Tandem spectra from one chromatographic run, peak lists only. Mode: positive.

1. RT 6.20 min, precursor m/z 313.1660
{231.102, 6} / {227.071, 6} / {213.092, 9} / {194.155, 15} / {187.077, 5} / {169.065, 8} / {168.139, 8} / {135.044, 100} / {112.076, 21} / {86.096, 19}

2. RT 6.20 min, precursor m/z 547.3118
{538.300, 15} / {532.305, 36} / {529.801, 10} / {529.297, 17} / {520.789, 11} / {520.290, 32} / {510.319, 11} / {493.314, 35} / {492.311, 100} / {339.270, 14}

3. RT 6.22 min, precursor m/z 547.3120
{538.294, 11} / {533.304, 14} / {532.301, 43} / {529.798, 11} / {529.302, 21} / {520.788, 9} / {520.289, 19} / {510.320, 11} / {493.316, 44} / {492.311, 100}

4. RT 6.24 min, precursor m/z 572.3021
{572.294, 100} / {570.278, 7} / {555.293, 6} / {552.279, 5} / {438.934, 4} / {313.277, 4} / {287.142, 4} / {286.142, 17} / {262.173, 4} / {227.075, 5}

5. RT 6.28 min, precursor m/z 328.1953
{187.074, 9} / {173.059, 9} / {135.044, 100} / {131.049, 33} / {129.071, 8} / {124.077, 9} / {103.054, 12} / {98.061, 9} / {95.015, 6} / {84.080, 8}

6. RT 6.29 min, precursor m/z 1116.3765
{645.027, 16} / {644.012, 100} / {498.360, 6} / {495.344, 16} / {395.196, 6} / {199.101, 6} / {191.093, 8} / {173.085, 5} / {155.070, 22} / {125.059, 6}

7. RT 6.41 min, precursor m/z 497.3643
{497.361, 48} / {313.275, 14} / {185.077, 11} / {184.074, 100} / {163.151, 13} / {149.135, 11} / {124.999, 11} / {121.101, 9} / {109.101, 8} / {95.085, 8}

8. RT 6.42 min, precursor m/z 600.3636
{597.352, 3} / {596.358, 10} / {595.351, 28} / {579.357, 8} / {578.343, 39} / {577.698, 4} / {577.342, 100} / {561.340, 3} / {560.340, 11} / {559.329, 23}

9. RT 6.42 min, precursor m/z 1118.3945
{645.013, 27} / {644.010, 100} / {498.364, 19} / {497.363, 33} / {386.122, 3} / {205.107, 5} / {155.072, 11} / {143.073, 5}

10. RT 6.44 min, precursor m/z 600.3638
{596.344, 5} / {595.347, 43} / {581.349, 8} / {578.346, 35} / {577.340, 100} / {560.336, 6} / {559.334, 18} / {518.319, 5} / {343.224, 8} / {261.145, 5}

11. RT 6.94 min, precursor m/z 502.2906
{499.335, 7} / {453.282, 4} / {452.277, 26} / {451.273, 100} / {434.266, 21} / {433.263, 75} / {416.257, 14} / {415.253, 58} / {398.246, 11} / {397.242, 26}

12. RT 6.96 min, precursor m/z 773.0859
{756.536, 5} / {755.531, 7} / {557.412, 3} / {400.291, 25} / {399.288, 100} / {394.333, 2} / {360.298, 8} / {359.296, 25} / {357.278, 3}

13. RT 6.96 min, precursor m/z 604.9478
{451.275, 9} / {433.262, 16} / {415.253, 13} / {397.240, 9} / {360.297, 20} / {359.294, 100} / {357.279, 20} / {209.156, 7} / {95.085, 6} / {83.085, 8}

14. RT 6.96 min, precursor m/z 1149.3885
{960.728, 8} / {776.586, 22} / {775.585, 56} / {774.076, 6} / {773.579, 14} / {773.077, 27} / {772.578, 32} / {764.068, 7} / {400.293, 17} / {399.288, 100}

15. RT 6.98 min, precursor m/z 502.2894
{499.377, 6} / {453.279, 6} / {452.277, 38} / {451.273, 100} / {434.265, 25} / {433.262, 83} / {416.255, 15} / {415.250, 66} / {398.248, 7} / {397.243, 28}

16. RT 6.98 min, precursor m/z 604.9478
{433.267, 29} / {416.261, 14} / {415.249, 21} / {360.297, 34} / {359.296, 100} / {358.279, 14} / {357.278, 27} / {235.170, 10} / {163.148, 12} / {135.117, 11}

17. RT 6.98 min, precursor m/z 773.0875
{756.519, 2} / {755.537, 4} / {400.289, 20} / {399.287, 100} / {394.333, 3} / {360.296, 3} / {359.294, 13}

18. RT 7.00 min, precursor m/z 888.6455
{514.346, 4} / {513.341, 14} / {512.338, 49} / {496.332, 8} / {495.330, 39} / {494.328, 100} / {342.282, 3} / {341.284, 13} / {323.282, 2}

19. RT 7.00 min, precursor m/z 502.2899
{499.373, 7} / {452.276, 22} / {451.273, 100} / {435.265, 6} / {434.266, 20} / {433.264, 79} / {416.255, 14} / {415.251, 58} / {397.240, 26} / {124.039, 10}

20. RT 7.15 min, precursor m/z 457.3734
{357.237, 9} / {339.223, 20} / {203.182, 13} / {201.165, 13} / {187.153, 12} / {165.092, 100} / {147.116, 12} / {121.101, 12} / {107.085, 15} / {95.086, 16}

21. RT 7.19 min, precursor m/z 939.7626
{643.485, 2} / {641.490, 12} / {640.492, 37} / {639.489, 100} / {375.244, 3} / {358.241, 4} / {357.231, 5} / {345.241, 4} / {339.224, 4} / {323.255, 5}

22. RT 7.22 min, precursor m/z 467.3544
{467.351, 100} / {409.348, 11} / {259.207, 7} / {221.076, 8} / {201.163, 9} / {187.145, 6} / {177.165, 19} / {161.132, 7} / {120.096, 7} / {119.085, 6}

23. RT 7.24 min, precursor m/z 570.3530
{566.343, 13} / {565.342, 36} / {549.329, 5} / {548.338, 54} / {547.331, 100} / {534.178, 3} / {531.329, 3} / {530.323, 9} / {529.323, 31}

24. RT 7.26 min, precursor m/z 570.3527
{566.342, 7} / {565.338, 12} / {549.347, 4} / {548.335, 38} / {547.331, 100} / {530.322, 5} / {529.313, 14} / {271.207, 3}

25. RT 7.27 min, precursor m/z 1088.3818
{1086.650, 7} / {1085.643, 5} / {962.966, 4} / {645.014, 14} / {644.011, 100} / {468.349, 11} / {467.346, 17}

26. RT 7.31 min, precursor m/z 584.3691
{581.362, 3} / {580.360, 12} / {579.356, 37} / {563.353, 5} / {562.350, 35} / {561.347, 100} / {544.342, 8} / {543.335, 23}

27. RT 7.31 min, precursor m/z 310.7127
{249.171, 32} / {241.169, 10} / {240.164, 100} / {231.160, 59} / {222.150, 10} / {175.147, 10} / {109.102, 10} / {107.085, 10} / {97.991, 18} / {95.086, 12}

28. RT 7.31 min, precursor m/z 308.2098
{249.170, 31} / {240.164, 100} / {231.158, 71} / {217.140, 11} / {161.132, 13} / {135.117, 13} / {121.104, 10} / {109.100, 11} / {95.085, 11} / {81.071, 13}

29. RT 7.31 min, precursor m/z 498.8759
{497.352, 28} / {497.278, 17} / {496.870, 52} / {496.368, 79} / {488.361, 22} / {487.864, 51} / {487.363, 100} / {423.361, 19} / {215.179, 14} / {175.153, 16}

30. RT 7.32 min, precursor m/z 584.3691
{581.365, 3} / {580.361, 11} / {579.356, 27} / {563.347, 4} / {562.348, 34} / {561.346, 100} / {545.346, 3} / {544.338, 6} / {543.336, 20}

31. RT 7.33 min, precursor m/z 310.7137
{249.168, 27} / {240.164, 100} / {231.159, 44} / {211.146, 12} / {189.163, 15} / {135.115, 12} / {123.116, 10} / {107.085, 10} / {97.992, 18} / {95.087, 11}

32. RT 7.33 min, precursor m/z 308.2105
{258.179, 9} / {249.168, 37} / {240.165, 100} / {231.158, 59} / {201.166, 17} / {189.165, 10} / {137.084, 9} / {135.117, 23} / {121.101, 10} / {95.085, 13}

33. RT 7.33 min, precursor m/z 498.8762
{497.357, 39} / {497.327, 30} / {496.868, 44} / {496.370, 59} / {496.325, 53} / {488.363, 37} / {487.868, 67} / {487.356, 100} / {423.365, 38} / {333.172, 26}

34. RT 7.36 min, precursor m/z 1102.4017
{667.195, 5} / {645.288, 5} / {645.011, 23} / {644.010, 100} / {482.372, 13} / {481.368, 28} / {481.313, 9}

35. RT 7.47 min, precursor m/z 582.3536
{579.340, 4} / {578.340, 13} / {577.343, 30} / {561.350, 5} / {560.336, 34} / {559.331, 100} / {542.334, 7} / {541.321, 21} / {523.263, 3} / {163.111, 4}

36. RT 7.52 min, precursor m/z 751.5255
{751.519, 100} / {623.152, 4} / {592.442, 6}

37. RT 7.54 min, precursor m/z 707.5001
{707.490, 100} / {535.300, 3} / {358.293, 2} / {328.710, 2}

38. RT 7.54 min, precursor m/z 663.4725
{663.465, 100} / {663.371, 2}

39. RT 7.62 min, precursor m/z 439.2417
{394.230, 8} / {393.230, 8} / {355.217, 11} / {339.213, 7} / {338.211, 31} / {337.205, 100} / {320.200, 10} / {319.195, 44} / {239.151, 5} / {189.167, 6}

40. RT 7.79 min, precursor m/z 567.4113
{424.366, 54} / {423.361, 100} / {255.211, 21} / {215.182, 21} / {203.182, 36} / {201.166, 40} / {191.180, 27} / {161.133, 24} / {135.118, 23} / {95.085, 21}

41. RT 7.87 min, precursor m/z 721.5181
{377.165, 100}

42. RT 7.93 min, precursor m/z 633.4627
{633.455, 100} / {531.259, 3} / {219.174, 2}

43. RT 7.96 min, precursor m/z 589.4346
{589.428, 100}

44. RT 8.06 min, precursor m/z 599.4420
{423.205, 2} / {355.211, 10} / {339.216, 2} / {338.210, 21} / {337.207, 100} / {325.212, 3} / {320.199, 4} / {319.197, 32} / {199.149, 2} / {133.100, 3}

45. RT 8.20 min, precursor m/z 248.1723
{229.096, 6} / {169.036, 5} / {165.111, 10} / {148.089, 15} / {125.092, 14} / {124.087, 100} / {107.059, 5} / {83.063, 7}

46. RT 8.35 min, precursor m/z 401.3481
{191.106, 12} / {177.092, 28} / {163.076, 11} / {159.089, 7} / {149.096, 6} / {138.063, 9} / {137.060, 100} / {132.891, 5} / {109.063, 11} / {79.055, 5}

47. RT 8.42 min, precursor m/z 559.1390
{357.069, 100} / {301.207, 37} / {300.064, 38}

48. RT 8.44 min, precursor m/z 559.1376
{559.131, 100} / {373.092, 2} / {357.070, 7} / {356.076, 2} / {355.066, 2} / {317.208, 1} / {287.012, 2} / {283.051, 1} / {269.016, 2} / {225.068, 3}

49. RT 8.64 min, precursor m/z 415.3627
{192.109, 6} / {191.110, 33} / {177.095, 9} / {165.091, 6} / {152.078, 22} / {151.075, 100} / {123.081, 9} / {97.098, 5}

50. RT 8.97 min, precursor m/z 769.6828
{769.673, 23} / {713.564, 5} / {375.287, 7} / {358.282, 35} / {357.281, 100} / {340.274, 5} / {275.202, 5} / {221.152, 6}

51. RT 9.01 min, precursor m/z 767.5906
{732.554, 3} / {714.558, 5} / {713.555, 3} / {358.283, 27} / {357.279, 100} / {340.274, 3} / {339.269, 13} / {284.813, 3} / {247.171, 3} / {221.152, 3}

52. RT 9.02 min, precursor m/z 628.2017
{359.032, 18} / {357.068, 19} / {356.070, 34} / {355.070, 100} / {341.019, 15} / {299.061, 31} / {286.011, 15} / {285.010, 37} / {225.044, 16} / {223.063, 61}

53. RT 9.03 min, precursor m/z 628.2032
{429.095, 15} / {371.104, 23} / {359.029, 28} / {357.070, 20} / {356.073, 45} / {355.071, 100} / {299.064, 28} / {285.011, 43} / {267.002, 15} / {223.065, 56}

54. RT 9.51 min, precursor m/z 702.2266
{430.093, 24} / {429.087, 30} / {372.105, 28} / {371.100, 38} / {359.030, 47} / {357.066, 32} / {356.071, 22} / {355.070, 100} / {299.065, 34} / {223.063, 45}

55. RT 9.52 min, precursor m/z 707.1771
{707.168, 100} / {431.095, 2} / {373.104, 2} / {359.030, 2} / {357.070, 2} / {356.072, 3} / {355.073, 4} / {286.015, 2} / {225.063, 2} / {223.068, 3}

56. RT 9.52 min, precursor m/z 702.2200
{429.085, 28} / {371.101, 47} / {359.030, 24} / {357.068, 28} / {356.072, 48} / {355.069, 100} / {299.062, 49} / {297.083, 23} / {285.010, 24} / {223.064, 40}

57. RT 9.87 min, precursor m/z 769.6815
{769.675, 100} / {281.067, 9} / {268.086, 8} / {247.013, 11} / {229.004, 20} / {213.011, 11} / {210.998, 9} / {198.992, 13} / {190.903, 10} / {179.001, 17}

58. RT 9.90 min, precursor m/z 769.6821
{769.674, 100} / {450.293, 6} / {449.288, 6} / {435.278, 13} / {285.099, 6} / {284.817, 6} / {229.006, 16} / {213.012, 15} / {197.012, 12} / {179.002, 9}

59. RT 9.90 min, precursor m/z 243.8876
{238.875, 7} / {230.875, 11} / {228.893, 9} / {215.893, 6} / {210.887, 18} / {202.868, 7} / {174.862, 9} / {148.086, 11} / {126.967, 9} / {124.087, 100}

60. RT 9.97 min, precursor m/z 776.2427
{445.124, 31} / {429.086, 52} / {372.108, 31} / {371.103, 82} / {357.067, 38} / {356.071, 45} / {355.069, 100} / {299.060, 51} / {281.048, 40} / {223.064, 54}

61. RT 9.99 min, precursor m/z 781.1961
{781.187, 100} / {431.089, 4} / {372.103, 3} / {371.101, 3} / {357.068, 10} / {356.071, 10} / {355.072, 14} / {299.063, 3} / {281.053, 3} / {223.065, 3}

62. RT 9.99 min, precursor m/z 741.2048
{415.038, 17} / {360.031, 23} / {359.031, 18} / {341.019, 22} / {299.061, 100} / {281.050, 24} / {239.096, 19} / {225.043, 22} / {221.085, 17} / {149.046, 33}

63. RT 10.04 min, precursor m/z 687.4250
{685.439, 100} / {190.903, 27} / {113.003, 21}

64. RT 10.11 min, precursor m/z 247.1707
{210.858, 5} / {194.869, 8} / {165.116, 6} / {148.088, 10} / {125.088, 8} / {124.087, 100} / {115.964, 6} / {107.062, 14} / {83.061, 11} / {66.033, 6}

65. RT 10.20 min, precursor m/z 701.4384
{701.432, 100} / {699.592, 8} / {355.066, 12} / {251.172, 5} / {179.107, 7} / {123.043, 6} / {80.950, 8}

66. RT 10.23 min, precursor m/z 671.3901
{671.384, 100} / {669.375, 6} / {338.346, 10} / {321.132, 6} / {184.894, 5} / {123.038, 5}

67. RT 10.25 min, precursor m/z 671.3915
{669.313, 60} / {321.018, 50} / {284.823, 52} / {237.116, 71} / {181.087, 100} / {137.054, 67} / {123.042, 69}

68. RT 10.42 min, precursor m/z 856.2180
{856.207, 100} / {431.088, 11} / {430.091, 9} / {373.101, 33} / {372.100, 22} / {371.102, 20} / {357.071, 34} / {356.072, 32} / {355.072, 30} / {297.080, 9}

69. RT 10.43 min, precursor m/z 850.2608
{445.121, 22} / {429.089, 37} / {372.101, 26} / {371.102, 56} / {359.028, 30} / {357.069, 21} / {356.071, 37} / {355.070, 100} / {299.064, 28} / {223.065, 22}

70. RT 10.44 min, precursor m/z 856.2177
{856.206, 100} / {431.086, 15} / {373.097, 31} / {371.101, 24} / {361.030, 14} / {358.065, 16} / {357.068, 39} / {356.072, 42} / {355.070, 50} / {223.065, 15}

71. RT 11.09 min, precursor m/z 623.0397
{623.034, 100} / {558.018, 12} / {541.012, 12} / {540.007, 73} / {477.988, 21} / {455.986, 12} / {331.960, 11} / {291.940, 11} / {252.877, 8} / {156.988, 9}

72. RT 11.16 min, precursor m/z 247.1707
{148.088, 15} / {125.092, 4} / {124.088, 100} / {107.061, 14} / {83.060, 8} / {66.033, 3}

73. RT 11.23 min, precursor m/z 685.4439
{685.436, 100}

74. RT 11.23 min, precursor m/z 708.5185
{665.463, 17} / {664.459, 44} / {663.454, 60} / {609.399, 13} / {608.394, 35} / {607.393, 100} / {552.333, 21} / {551.329, 81} / {496.261, 16} / {495.264, 44}

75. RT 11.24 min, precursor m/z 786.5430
{664.459, 18} / {663.458, 32} / {608.392, 14} / {607.393, 26} / {552.334, 13} / {551.330, 28} / {495.270, 13} / {125.090, 8} / {124.087, 100} / {122.097, 36}

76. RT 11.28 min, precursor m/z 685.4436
{685.435, 100}

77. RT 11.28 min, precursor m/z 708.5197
{664.456, 38} / {663.453, 100} / {609.393, 11} / {608.394, 22} / {607.391, 93} / {553.337, 8} / {552.339, 24} / {551.328, 77} / {496.277, 13} / {495.266, 31}

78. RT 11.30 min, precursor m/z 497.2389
{495.262, 18} / {494.568, 15} / {381.797, 13} / {237.110, 15} / {226.951, 45} / {181.082, 11} / {158.964, 47} / {123.042, 32} / {90.977, 100} / {64.977, 14}

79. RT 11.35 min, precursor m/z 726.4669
{703.439, 2} / {687.442, 12} / {686.437, 48} / {685.437, 100} / {608.401, 2} / {158.963, 2}

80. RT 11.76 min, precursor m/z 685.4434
{685.434, 100} / {683.634, 5} / {683.353, 2} / {349.168, 2} / {226.955, 4} / {221.112, 3} / {211.094, 3}

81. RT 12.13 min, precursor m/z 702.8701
{430.914, 8} / {362.930, 15} / {294.940, 7} / {228.959, 2} / {227.954, 3} / {226.952, 100} / {158.965, 11} / {90.976, 3}

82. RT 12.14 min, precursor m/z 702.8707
{430.913, 14} / {363.928, 3} / {362.927, 19} / {294.938, 6} / {227.956, 4} / {226.952, 100} / {158.965, 15} / {90.977, 4}

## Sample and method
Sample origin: Homo sapiens
Mass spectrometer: maXis
Preparation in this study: Fecal extracts analysed by C18 reversed-phase UHPLC coupled to a high-resolution Q-Exactive mass spectrometer.
Clinical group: ulcerative colitis
Material: feces
Dataset: IBD Severity Part 2 Human Samples
